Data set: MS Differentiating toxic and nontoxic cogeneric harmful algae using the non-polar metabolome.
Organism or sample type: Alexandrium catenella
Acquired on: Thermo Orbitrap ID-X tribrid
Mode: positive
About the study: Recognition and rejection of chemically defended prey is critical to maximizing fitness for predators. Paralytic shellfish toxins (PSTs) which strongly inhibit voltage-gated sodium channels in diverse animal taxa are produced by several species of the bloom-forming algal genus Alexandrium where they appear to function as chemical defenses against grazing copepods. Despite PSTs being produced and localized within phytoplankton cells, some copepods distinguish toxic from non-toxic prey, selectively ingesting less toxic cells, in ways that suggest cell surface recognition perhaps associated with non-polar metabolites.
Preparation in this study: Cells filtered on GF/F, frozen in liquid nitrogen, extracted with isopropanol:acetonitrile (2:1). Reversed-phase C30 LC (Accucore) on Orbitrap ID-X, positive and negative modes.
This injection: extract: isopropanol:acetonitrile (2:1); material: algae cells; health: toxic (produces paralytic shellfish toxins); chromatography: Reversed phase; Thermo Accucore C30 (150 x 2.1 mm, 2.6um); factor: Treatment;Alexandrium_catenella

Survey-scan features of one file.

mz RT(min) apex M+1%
844.739 11.75 1.6e6 58
872.771 11.75 1.6e6 80
918.849 11.75 1.5e6 64
881.757 11.75 1.4e6 53
927.742 11.75 1.4e6 61
874.786 11.75 1.4e6 49
818.724 11.75 1.4e6 53
892.833 11.75 1.3e6 66
906.849 11.75 1.3e6 77
918.755 11.75 1.3e6 70
832.645 11.75 1.3e6 55
912.729 11.75 1.2e6 53
946.880 11.75 1.1e6 61
890.724 11.75 1.1e6 69
842.724 11.75 1.1e6 64
926.745 11.75 1.1e6 -
899.710 11.75 1.1e6 59
932.864 11.75 1.0e6 67
992.864 11.75 1.0e6 64
902.817 11.75 1.0e6 41
700.628 11.75 9.8e5 49
920.865 11.75 9.4e5 62
898.777 11.75 9.4e5 21
964.833 11.75 9.2e5 68
855.741 11.75 8.8e5 68
873.695 11.75 7.8e5 73
680.480 11.75 7.7e5 46
892.739 11.75 7.6e5 69
658.541 11.75 7.5e5 42
960.896 11.75 7.5e5 56
974.814 11.75 7.0e5 38
901.726 11.75 6.8e5 50
699.596 11.75 6.4e5 50
864.802 11.75 6.4e5 64
821.743 11.75 6.1e5 -
1002.849 11.75 6.0e5 71
938.817 11.75 5.9e5 67
684.556 11.75 5.7e5 55
978.848 11.75 5.6e5 82
1006.880 11.75 5.6e5 86
